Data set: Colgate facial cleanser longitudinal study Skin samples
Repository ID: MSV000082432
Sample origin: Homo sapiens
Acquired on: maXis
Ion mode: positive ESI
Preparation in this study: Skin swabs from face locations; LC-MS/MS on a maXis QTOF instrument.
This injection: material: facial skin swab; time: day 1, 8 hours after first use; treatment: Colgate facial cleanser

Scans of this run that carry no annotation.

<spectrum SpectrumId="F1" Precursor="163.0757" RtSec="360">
<mass>105.0343 144.1100 163.0771</mass>
<rel>436 44 999</rel>
</spectrum>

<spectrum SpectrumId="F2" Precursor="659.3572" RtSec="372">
<mass>183.1055 223.1376 245.1329 247.2055 278.1963 311.2597 315.1905 317.2058 365.1353 366.1375 451.3150 453.3296 467.3179 561.3989 562.4020 563.3975 577.3703 583.4504 639.4054 643.4451 657.3279 657.4430</mass>
<rel>28 30 29 34 29 31 27 75 999 266 29 31 31 714 270 81 65 47 28 30 40 37</rel>
</spectrum>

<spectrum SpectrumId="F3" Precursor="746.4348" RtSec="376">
<mass>133.0836 147.0776 163.1096 165.0922 175.0938 177.1122 193.1205 221.1410 227.1282 227.2006 228.2044 242.2823 247.2083 291.2281 451.2293 539.2733 649.4499 650.4510 651.4726 743.4095 744.4311 744.5015</mass>
<rel>162 106 109 216 169 300 166 234 141 958 192 110 133 179 347 132 999 360 159 121 106 232</rel>
</spectrum>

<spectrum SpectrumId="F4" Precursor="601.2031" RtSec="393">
<mass>95.0494 133.0882 143.1088 145.0987 167.1158 177.1128 233.0779 234.0797 283.2599 285.2411 301.1357 303.2532 319.2320 381.0960 382.1062 415.2509 479.1666 581.4087 598.4515 599.3496 599.3843 601.2047</mass>
<rel>15 29 13 15 14 19 144 18 23 25 22 35 18 76 27 18 28 15 14 19 15 999</rel>
</spectrum>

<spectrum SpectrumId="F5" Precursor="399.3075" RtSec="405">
<mass>119.0884 141.0717 149.1342 163.1486 191.1752 199.0810 207.1419 238.0700 239.1246 243.2164 267.2057 271.2283 282.1723 296.1857 296.2922 303.2832 309.2808 310.2834 379.3092 397.2747 397.3795 399.3098</mass>
<rel>7 7 7 7 8 6 6 8 7 7 9 9 6 6 11 7 107 19 7 11 6 999</rel>
</spectrum>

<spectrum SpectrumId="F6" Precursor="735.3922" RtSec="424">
<mass>133.0846 196.1288 239.0853 309.1315 435.3210 615.4448 616.4448 631.4440 633.4603 634.4584 635.4643 636.4479 655.4993 656.5083 733.4369 733.4921 735.3936</mass>
<rel>6 5 17 6 5 102 38 5 15 35 28 7 38 11 5 10 999</rel>
</spectrum>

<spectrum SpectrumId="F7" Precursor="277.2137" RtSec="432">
<mass>95.0923 97.0619 120.0476 123.1157 138.0567 139.0587 153.0862 155.1792 161.1345 165.1561 166.0924 171.1130 175.1470 179.1030 187.1412 191.0495 208.7946 214.1175 219.1983 233.1329 277.2125</mass>
<rel>37 41 63 34 136 69 26 27 26 16 35 11 55 42 53 53 15 32 11 40 999</rel>
</spectrum>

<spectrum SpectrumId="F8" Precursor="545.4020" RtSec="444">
<mass>119.0894 125.0954 131.0843 133.0880 151.1103 161.0995 163.1534 195.1239 199.1142 201.1704 261.1028 269.1398 287.1512 314.2196 383.3330 405.3618 449.3852 466.4151 527.3757 528.3745 543.3929 545.4069</mass>
<rel>14 17 16 22 19 15 20 19 20 15 20 15 15 15 18 25 24 26 15 16 32 999</rel>
</spectrum>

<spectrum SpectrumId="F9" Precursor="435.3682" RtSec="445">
<mass>89.0586 132.1015 133.0868 151.1004 155.1821 177.1108 178.1142 185.1185 187.1466 197.2269 215.1422 219.1447 221.1585 239.1508 245.1878 247.1682 255.2309 285.2719 329.3024 348.3230 433.3375 435.3719</mass>
<rel>160 71 291 56 54 269 73 90 88 72 58 70 65 981 64 154 57 105 127 59 74 999</rel>
</spectrum>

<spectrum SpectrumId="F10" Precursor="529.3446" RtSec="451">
<mass>89.0616 121.1071 133.0885 155.1485 158.1108 195.1340 211.2434 229.1504 239.1483 275.1450 289.1537 299.2679 299.2883 313.2787 321.2413 387.2517 449.3847 450.3874 451.3905 513.3671 527.3388 527.3876</mass>
<rel>119 38 118 38 38 55 31 47 167 62 32 50 45 132 44 35 999 221 109 35 64 66</rel>
</spectrum>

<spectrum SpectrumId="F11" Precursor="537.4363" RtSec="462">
<mass>133.0861 134.0871 177.1122 191.1091 207.1043 221.1439 265.1755 265.2536 283.2648 286.0134 299.0626 299.2861 300.3009 327.2008 328.2087 343.3229 355.0630 356.0751 371.0989 372.0984 519.3450 535.3752</mass>
<rel>555 187 873 155 149 209 162 520 327 213 156 208 149 999 151 819 240 197 277 206 155 284</rel>
</spectrum>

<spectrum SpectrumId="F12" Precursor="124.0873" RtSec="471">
<mass>123.1191 124.0877</mass>
<rel>35 999</rel>
</spectrum>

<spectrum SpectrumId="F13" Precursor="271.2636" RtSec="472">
<mass>79.0580 91.0575 97.1037 101.0606 110.1042 113.0619 135.1107 137.1345 143.1068 155.1789 189.9996 198.0869 199.1648 200.2082 201.8230 211.1341 215.1900 233.2265 247.2286 271.2657</mass>
<rel>146 70 70 102 108 94 99 80 94 73 95 76 69 75 75 76 73 82 59 999</rel>
</spectrum>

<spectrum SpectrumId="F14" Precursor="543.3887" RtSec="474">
<mass>83.0550 129.0548 171.1024 173.1066 180.1040 181.1230 187.1542 212.1358 216.0956 236.2090 312.3013 314.2895 419.3286 467.3509 472.3862 483.3334 483.3558 511.3982 527.4013 540.4147 541.3693 543.3864</mass>
<rel>31 39 36 51 32 62 41 34 32 49 32 31 34 33 34 33 36 39 32 42 74 999</rel>
</spectrum>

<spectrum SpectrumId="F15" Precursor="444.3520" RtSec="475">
<mass>83.0828 106.0521 159.1210 167.1092 173.0889 173.1319 211.0980 211.1455 221.1209 239.2132 251.2030 267.2683 273.1745 279.2641 407.3726 425.3735 426.3766 427.3561 428.3422 441.3675 442.2697 442.3580</mass>
<rel>225 229 222 312 381 253 298 281 225 232 246 281 239 218 257 999 562 343 267 381 680 610</rel>
</spectrum>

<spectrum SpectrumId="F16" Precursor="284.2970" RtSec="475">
<mass>93.0658 109.1031 143.1064 161.1409 163.1472 177.1677 185.1491 195.1714 203.1406 207.1138 213.1846 243.2283 244.2337 246.0489 248.1418 265.2497 284.2968</mass>
<rel>142 107 112 172 180 174 82 75 30 64 140 191 112 49 105 230 999</rel>
</spectrum>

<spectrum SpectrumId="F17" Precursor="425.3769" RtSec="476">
<mass>95.0896 111.0779 135.1147 147.0657 163.1496 185.1229 189.1648 191.1831 201.1695 203.1773 207.0956 211.1755 229.2005 235.1685 239.2302 240.2326 263.2505 285.2677 301.2630 325.2861 407.3763 408.3715</mass>
<rel>254 254 266 262 250 230 999 411 262 496 298 226 314 258 488 306 310 326 242 262 858 637</rel>
</spectrum>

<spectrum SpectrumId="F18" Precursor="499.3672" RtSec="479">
<mass>95.0868 96.0811 123.0850 133.0906 145.0779 183.0989 195.1238 202.1234 208.1129 225.1152 267.1624 313.2726 339.2942 379.2895 381.2860 413.2999 419.3740 481.3610 483.3811 484.3789 497.3637 499.3696</mass>
<rel>60 68 64 65 69 71 149 59 82 68 76 63 87 76 102 66 271 95 95 65 362 999</rel>
</spectrum>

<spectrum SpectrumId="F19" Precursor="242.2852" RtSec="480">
<mass>103.0752 187.1693 197.0837 200.2026 201.1920 202.1084 215.2039 223.1356 242.2873</mass>
<rel>73 96 95 70 130 69 189 86 999</rel>
</spectrum>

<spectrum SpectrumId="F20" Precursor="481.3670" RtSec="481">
<mass>89.0561 117.0912 125.0526 145.1014 167.1055 177.1291 182.0909 183.0685 199.0963 209.1203 223.1295 239.1461 242.2012 271.2507 307.3044 309.2818 463.4001 464.3997 478.3545 479.3407 479.3600 481.3629</mass>
<rel>97 101 82 86 118 95 91 74 74 139 178 221 117 81 97 85 807 195 74 445 459 999</rel>
</spectrum>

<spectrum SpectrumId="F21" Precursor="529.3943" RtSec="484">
<mass>95.0853 109.1017 156.1456 175.1422 188.1521 205.1266 207.1018 219.1421 227.1758 233.1119 254.2495 259.1528 391.3225 452.3592 469.3545 509.4191 511.3754 512.3535 527.2695 527.3336 527.4019 529.3912</mass>
<rel>222 257 187 207 181 187 286 187 219 181 175 213 175 196 169 172 169 202 210 175 374 999</rel>
</spectrum>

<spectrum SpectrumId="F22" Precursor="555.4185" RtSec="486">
<mass>87.0470 103.0770 109.0998 111.0818 133.1044 145.0898 161.0954 177.0841 211.1343 235.1356 237.1645 255.2139 277.2570 279.1618 285.1670 289.1882 299.1870 497.3645 507.3027 552.2884 553.3862 555.4177</mass>
<rel>90 50 88 94 51 57 51 52 73 54 67 52 79 51 52 54 54 60 52 55 100 999</rel>
</spectrum>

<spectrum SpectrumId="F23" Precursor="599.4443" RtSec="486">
<mass>101.0613 175.1109 181.0950 248.2481 250.1682 253.1633 271.1705 299.2005 352.3521 411.3558 427.3588 439.3551 520.3938 561.2737 580.4541 581.4245 582.5054 583.5089 596.4697 597.3971 597.4310 599.4484</mass>
<rel>106 115 86 85 81 89 116 121 88 80 102 129 86 86 80 168 314 203 84 235 130 999</rel>
</spectrum>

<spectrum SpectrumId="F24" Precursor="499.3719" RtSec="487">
<mass>93.0699 99.0443 109.1003 129.0559 137.0928 167.1044 181.0892 199.0983 209.1186 213.1145 267.2657 285.2422 337.2999 383.3436 419.3788 459.3282 465.3642 466.3581 483.3638 496.2610 497.3472 499.3709</mass>
<rel>102 100 92 97 101 89 86 85 199 120 79 104 82 81 110 405 189 172 155 101 776 999</rel>
</spectrum>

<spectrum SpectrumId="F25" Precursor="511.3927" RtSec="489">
<mass>115.0787 123.0431 151.1203 173.1208 177.1107 183.1809 189.1207 193.0752 196.1440 211.0971 225.1091 243.0815 248.2402 267.2700 283.2737 297.2174 409.3316 493.4083 508.4172 509.3547 509.3972 511.3979</mass>
<rel>175 156 196 166 162 164 215 156 164 306 175 169 160 198 177 268 145 162 223 396 350 999</rel>
</spectrum>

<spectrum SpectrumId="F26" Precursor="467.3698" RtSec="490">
<mass>95.0841 115.0402 123.1190 137.0968 137.1342 159.1190 167.0661 177.1620 181.1266 187.1461 189.1600 190.1627 193.1299 195.1246 209.1143 211.1285 351.3108 409.3380 426.2836 451.3645 465.3421 467.3708</mass>
<rel>134 116 197 121 199 130 219 182 135 172 137 137 215 146 150 148 116 188 123 112 177 999</rel>
</spectrum>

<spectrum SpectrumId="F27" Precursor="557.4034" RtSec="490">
<mass>85.1030 95.0879 109.0965 111.0797 158.1189 173.0816 177.0570 177.1244 181.1552 183.1107 249.2463 252.0440 252.1760 277.1779 308.2351 319.2311 347.2091 461.3976 539.4666 555.3796 555.4251 557.4008</mass>
<rel>39 48 42 53 33 50 40 35 50 58 46 44 36 42 51 61 53 32 34 41 125 999</rel>
</spectrum>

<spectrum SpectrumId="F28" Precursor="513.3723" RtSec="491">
<mass>107.0832 112.0862 163.1122 165.0964 183.1094 215.1315 220.1397 221.1332 230.1469 237.1044 243.1730 255.2347 297.2202 340.2372 341.2998 413.2957 425.2158 461.2840 479.3721 511.3261 511.3982 513.3785</mass>
<rel>29 55 29 50 30 37 29 33 46 36 50 30 122 38 34 39 33 37 58 41 194 999</rel>
</spectrum>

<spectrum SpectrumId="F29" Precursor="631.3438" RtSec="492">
<mass>126.1345 173.1196 175.0970 185.1598 189.1226 189.1641 195.0582 196.1002 197.0924 203.1833 256.1893 279.1639 315.3008 319.1988 409.3245 465.9885 511.3936 611.4447 628.3759 629.4347 629.4496 631.3466</mass>
<rel>27 32 28 33 34 39 36 37 43 30 27 26 30 39 53 34 39 27 30 60 69 999</rel>
</spectrum>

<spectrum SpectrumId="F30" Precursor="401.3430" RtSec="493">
<mass>93.0685 107.0877 135.1209 149.1309 161.1431 163.0798 165.1311 169.0597 191.1719 193.1331 222.1432 225.2232 247.2441 256.2333 300.1656 301.2550 311.3036 319.3025 383.3412 384.3308 399.1970 399.3025</mass>
<rel>435 713 544 850 727 469 387 469 367 469 455 476 448 367 367 632 394 544 999 387 605 884</rel>
</spectrum>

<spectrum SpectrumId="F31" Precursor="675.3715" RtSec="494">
<mass>117.0905 174.1422 193.1221 205.1218 217.1575 231.1336 233.1773 237.0725 279.2425 309.1332 334.2671 419.2552 507.3625 555.4188 556.4243 557.4151 595.4556 631.4664 655.4749 673.4116 673.4763 675.3706</mass>
<rel>14 14 14 17 15 15 27 14 16 19 15 15 19 44 35 14 15 15 26 32 54 999</rel>
</spectrum>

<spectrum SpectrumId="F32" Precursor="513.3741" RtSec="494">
<mass>93.0707 115.1107 116.0335 123.0431 177.0904 177.1604 217.1235 241.2120 257.1367 257.2652 258.2613 259.1697 266.2454 339.2419 353.2788 353.3076 439.2935 494.4537 495.4789 510.3833 511.3885 513.3776</mass>
<rel>94 85 82 86 125 78 89 77 82 75 75 80 86 88 86 111 79 89 101 119 89 999</rel>
</spectrum>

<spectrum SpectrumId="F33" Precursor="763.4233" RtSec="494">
<mass>141.0948 179.0680 227.1328 267.1774 277.2131 293.1758 297.1688 338.1082 350.1959 419.2267 419.3051 451.3563 491.2868 505.2661 577.3465 643.4724 644.4753 759.4974 760.5056 760.5315 761.5125 763.4271</mass>
<rel>35 26 54 31 37 37 29 38 28 28 31 43 31 31 28 93 51 34 29 35 103 999</rel>
</spectrum>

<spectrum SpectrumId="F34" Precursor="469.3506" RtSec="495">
<mass>85.0264 109.1029 119.0830 123.0814 147.0908 179.1019 181.1200 192.1759 193.1216 197.1169 203.1769 207.1353 210.1217 237.1283 291.1774 412.3348 449.3521 452.3398 467.0852 467.3243 467.3781 469.3500</mass>
<rel>30 27 28 27 30 38 33 35 26 43 26 33 28 29 26 28 36 26 26 33 38 999</rel>
</spectrum>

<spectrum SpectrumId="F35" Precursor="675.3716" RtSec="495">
<mass>117.0938 137.0540 193.0968 218.1981 265.0985 288.1465 345.2380 371.1616 391.2365 401.2340 409.3427 417.2071 419.2488 439.3553 489.3506 549.2492 555.4091 556.4291 595.4699 637.4777 673.4769 675.3743</mass>
<rel>27 29 28 31 36 28 35 32 27 47 30 35 29 34 27 31 55 38 62 27 151 999</rel>
</spectrum>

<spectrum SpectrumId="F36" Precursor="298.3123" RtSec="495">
<mass>97.1038 163.1472 184.8221 199.0732 229.2164 230.2147 239.2726 240.2407 257.2452 279.2251 281.0481 298.3130</mass>
<rel>67 21 12 110 37 38 52 75 139 39 57 999</rel>
</spectrum>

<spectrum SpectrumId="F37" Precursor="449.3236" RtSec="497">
<mass>139.1169 177.1109 179.1202 185.1339 189.1684 191.1030 193.1238 208.1095 255.2266 259.1706 266.1556 276.1124 280.2014 329.2838 347.2199 357.3310 415.3549 429.0687 429.3676 432.3825 447.2935 447.3178</mass>
<rel>479 744 642 805 510 744 275 520 306 683 561 551 581 795 306 489 561 336 999 377 693 734</rel>
</spectrum>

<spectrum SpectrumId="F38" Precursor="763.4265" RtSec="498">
<mass>125.0600 141.0945 177.1184 201.1654 259.1623 283.1548 291.1713 291.2094 317.2180 327.2298 337.2042 425.2289 436.3348 437.3397 448.3211 481.2354 643.4808 644.4658 661.4841 662.4930 761.5155 763.4221</mass>
<rel>38 35 74 43 52 39 39 63 36 48 40 42 36 45 44 42 133 84 48 50 108 999</rel>
</spectrum>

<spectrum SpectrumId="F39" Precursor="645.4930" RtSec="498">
<mass>101.1002 165.0511 174.1026 177.1334 189.1110 204.1830 211.0985 263.1153 293.1739 296.2482 301.2215 307.1506 317.1741 319.1945 365.1418 396.3741 447.2847 541.4156 555.3862 601.3907 643.4525 645.4874</mass>
<rel>62 61 60 59 62 78 55 55 69 73 56 65 132 62 72 69 67 56 59 68 224 999</rel>
</spectrum>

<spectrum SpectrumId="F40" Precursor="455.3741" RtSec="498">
<mass>85.0633 95.0517 111.0821 125.0559 127.1107 135.0855 137.1010 139.1089 143.1057 153.1304 162.1368 169.0892 179.1362 199.1332 356.3591 378.3858 435.3593 437.3488 439.3648 440.3781 453.3408 453.3746</mass>
<rel>453 476 446 569 438 515 430 577 500 446 515 476 469 507 484 476 546 999 845 507 876 946</rel>
</spectrum>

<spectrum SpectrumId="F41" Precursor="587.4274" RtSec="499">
<mass>95.0531 113.0580 135.1160 165.0924 165.1268 189.1732 211.0956 249.1823 260.1723 271.1780 275.1628 277.2140 287.1998 289.1826 311.2656 333.1671 345.2117 524.4460 569.4282 571.4409 585.4305 587.4230</mass>
<rel>226 254 233 275 237 240 237 223 261 808 240 226 258 271 226 999 348 261 908 397 512 825</rel>
</spectrum>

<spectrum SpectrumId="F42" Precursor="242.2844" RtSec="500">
<mass>151.0728 242.2849</mass>
<rel>74 999</rel>
</spectrum>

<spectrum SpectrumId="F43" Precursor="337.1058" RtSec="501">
<mass>103.0799 109.1008 153.0529 161.1259 234.1184 261.2700 273.2197 277.1372 291.2299 296.3000 301.2563 319.0694 319.2839 321.3227 335.2223 335.3399</mass>
<rel>975 809 761 999 844 690 452 654 452 416 238 785 535 416 987 606</rel>
</spectrum>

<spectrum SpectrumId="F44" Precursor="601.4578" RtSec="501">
<mass>188.1602 189.1649 209.1509 245.1905 259.1757 273.1897 274.1886 287.1966 291.2001 297.2350 301.2159 311.2575 312.2635 321.2410 347.2281 411.3637 583.4348 584.4387 585.4457 599.4219 599.4412 601.4641</mass>
<rel>56 59 50 68 44 999 124 47 108 56 63 253 56 51 194 50 406 203 51 61 70 681</rel>
</spectrum>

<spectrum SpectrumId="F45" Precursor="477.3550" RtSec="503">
<mass>107.0858 149.0994 157.1000 183.0639 189.0892 193.1182 199.0791 211.0986 259.2466 271.2377 387.8622 408.3621 425.3858 457.3745 458.3658 459.1081 461.3010 461.3937 474.3184 475.3313 475.4254 477.3543</mass>
<rel>50 21 32 26 60 57 45 32 26 31 19 21 31 43 34 24 26 23 27 31 18 999</rel>
</spectrum>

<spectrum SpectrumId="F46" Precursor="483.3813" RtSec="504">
<mass>83.0883 125.0583 127.1448 151.0992 173.1275 175.1060 191.1030 193.1239 211.1337 212.1381 213.1605 217.1396 239.2237 253.1441 257.2060 267.2599 279.1929 326.8116 426.3812 463.2433 481.3626 483.3790</mass>
<rel>58 57 72 71 65 175 86 214 999 226 58 83 57 85 58 77 70 68 79 67 200 411</rel>
</spectrum>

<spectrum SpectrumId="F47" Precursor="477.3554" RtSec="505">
<mass>85.1017 113.0862 137.1310 146.1047 158.1105 159.1127 182.0813 189.1320 189.1608 193.1592 218.1238 233.1207 265.1734 331.2661 342.2892 429.3383 434.3163 443.3986 461.1639 461.3644 475.3616 477.3541</mass>
<rel>27 24 21 18 19 27 24 21 26 20 16 26 24 17 15 17 21 15 21 42 35 999</rel>
</spectrum>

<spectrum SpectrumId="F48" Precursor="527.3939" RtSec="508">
<mass>97.0652 110.0717 149.0962 192.1061 209.1185 212.1396 227.1286 239.2575 280.2675 283.2623 298.2692 385.2914 427.3050 428.3057 490.4577 493.4189 508.4728 509.4675 510.4015 511.3978 525.3766 527.3915</mass>
<rel>220 133 142 166 225 125 121 135 154 117 174 267 338 121 164 139 896 180 123 131 202 999</rel>
</spectrum>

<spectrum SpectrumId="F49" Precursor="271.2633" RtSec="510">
<mass>85.1011 125.0212 173.1569 193.1190 213.1483 223.1998 231.0625 243.2254 244.2357 261.2517 271.2601</mass>
<rel>214 191 142 188 142 41 67 197 177 116 999</rel>
</spectrum>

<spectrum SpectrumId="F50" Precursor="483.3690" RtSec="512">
<mass>95.0822 96.0168 165.1195 167.1401 171.1034 175.1126 181.1244 187.1349 242.1693 290.2640 296.3199 334.3143 341.2710 343.2540 371.3228 383.2759 444.2486 445.3235 463.4391 468.3641 481.3476 483.3716</mass>
<rel>98 122 90 107 122 107 142 117 88 133 93 104 124 94 93 143 98 143 106 101 107 999</rel>
</spectrum>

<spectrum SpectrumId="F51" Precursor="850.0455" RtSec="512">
<mass>151.1104 165.0920 248.9108 291.1542 299.9308 309.1694 319.9272 328.0560 374.2895 412.2062 457.2883 474.4204 481.4239 577.9540 675.9835 808.0009 808.9868 809.0356 847.5281 847.6155 848.5432 850.0357</mass>
<rel>60 52 77 63 55 55 68 54 72 53 62 53 55 55 118 999 97 120 69 160 114 575</rel>
</spectrum>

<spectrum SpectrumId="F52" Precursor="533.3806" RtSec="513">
<mass>85.0989 89.0609 91.0524 103.0399 103.0811 112.1206 147.0426 161.0987 165.0882 171.0977 175.1370 217.1954 224.1314 249.1047 269.2230 281.2892 291.2283 298.2740 306.2705 495.4027 531.3882 533.3833</mass>
<rel>41 58 44 40 47 68 51 55 44 60 48 39 45 102 45 44 41 48 43 51 98 999</rel>
</spectrum>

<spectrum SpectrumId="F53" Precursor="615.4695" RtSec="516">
<mass>115.0789 170.1189 177.1133 259.1720 259.2135 273.1836 287.2062 288.2075 289.1748 289.2029 301.2157 311.2603 312.2595 325.2732 347.2253 361.2399 412.3645 597.4520 598.4578 612.4512 613.4294 615.4739</mass>
<rel>117 125 212 171 196 165 999 159 110 178 150 386 143 238 116 162 102 964 394 133 137 992</rel>
</spectrum>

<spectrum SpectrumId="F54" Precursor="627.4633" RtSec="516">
<mass>96.0903 99.0806 167.1059 183.1008 218.2039 255.2098 271.1772 273.1884 299.2026 300.2130 311.2616 333.2467 337.2736 339.2986 340.1491 347.2241 411.3612 609.4591 610.4581 611.4530 624.4904 627.4592</mass>
<rel>148 127 136 215 151 139 277 387 898 162 208 134 131 138 122 232 132 999 383 187 129 352</rel>
</spectrum>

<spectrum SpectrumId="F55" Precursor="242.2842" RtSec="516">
<mass>127.1067 171.1071 185.0930 201.2021 240.2302 242.2861</mass>
<rel>67 110 39 61 68 999</rel>
</spectrum>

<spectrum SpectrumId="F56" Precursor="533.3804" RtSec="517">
<mass>95.0886 131.0826 133.1025 157.1040 165.0784 224.1564 229.1626 233.1775 250.2538 273.1716 274.1804 275.1913 279.1707 282.2784 345.2165 389.2877 477.3907 513.4149 514.4214 531.3411 531.3969 533.3817</mass>
<rel>21 18 23 25 24 34 20 24 19 30 22 29 20 38 19 20 23 21 18 21 21 999</rel>
</spectrum>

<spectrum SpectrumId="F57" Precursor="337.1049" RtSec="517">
<mass>111.1168 221.1202 235.1332 239.0861 259.1795 263.1921 281.1182 299.2437 321.3088 335.1951 335.2347 337.1079</mass>
<rel>64 77 82 74 79 88 135 82 109 109 153 999</rel>
</spectrum>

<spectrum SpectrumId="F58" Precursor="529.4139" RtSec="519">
<mass>98.0714 99.0818 100.1218 125.0924 154.0965 171.1082 181.1353 193.1175 199.1363 227.1262 231.1384 262.7045 273.1685 274.1728 275.1304 276.1619 313.2756 414.3804 493.3765 511.4000 512.3981 526.4700</mass>
<rel>143 141 143 141 280 191 171 241 143 271 167 145 780 418 213 165 999 143 348 816 161 201</rel>
</spectrum>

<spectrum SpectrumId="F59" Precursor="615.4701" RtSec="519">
<mass>109.0983 173.1018 181.1172 197.0805 259.1702 259.2151 273.1878 274.1774 275.1749 299.2003 299.2647 301.2245 325.2740 348.2328 359.1881 375.2599 411.3545 412.3633 597.4499 598.4612 613.4581 615.4731</mass>
<rel>152 114 106 118 135 161 613 105 114 154 108 227 387 130 117 150 146 160 619 168 234 999</rel>
</spectrum>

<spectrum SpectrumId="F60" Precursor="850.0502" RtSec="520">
<mass>189.1322 208.1775 237.0889 247.1733 261.2095 271.1552 283.1559 337.1017 361.1912 393.3588 456.9401 535.3948 536.3986 590.3493 655.9754 675.9832 676.9640 687.4758 807.9964 808.9966 847.6194 850.0509</mass>
<rel>50 44 54 49 45 49 52 130 52 53 46 87 59 54 48 116 61 49 999 232 86 402</rel>
</spectrum>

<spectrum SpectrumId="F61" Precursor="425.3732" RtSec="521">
<mass>86.0583 95.0489 119.0847 133.1012 134.1060 184.1657 185.1517 187.1465 191.1814 198.1913 203.1838 226.2233 237.1172 244.2286 245.2191 257.2260 283.1723 297.2613 333.1893 409.2725 423.3438 425.3725</mass>
<rel>239 198 166 179 168 157 193 261 255 198 168 391 247 399 166 290 280 258 168 157 198 999</rel>
</spectrum>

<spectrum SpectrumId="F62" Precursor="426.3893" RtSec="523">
<mass>86.0993 93.0735 109.0984 132.0975 150.1403 163.1147 170.1510 177.1252 184.1743 187.1451 198.1807 201.1715 217.1971 226.2160 227.2142 244.2285 257.2238 287.2341 307.2610 393.3562 407.3597 426.3840</mass>
<rel>144 139 139 122 131 130 118 152 144 192 235 146 141 999 224 773 128 124 150 194 296 211</rel>
</spectrum>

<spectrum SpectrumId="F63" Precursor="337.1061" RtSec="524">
<mass>91.0511 95.0891 109.0624 113.1341 125.0955 167.1075 197.0772 217.1940 264.2841 291.2364 292.1525 318.2609 321.3285 335.2330</mass>
<rel>974 837 774 999 412 861 624 874 762 500 874 637 637 999</rel>
</spectrum>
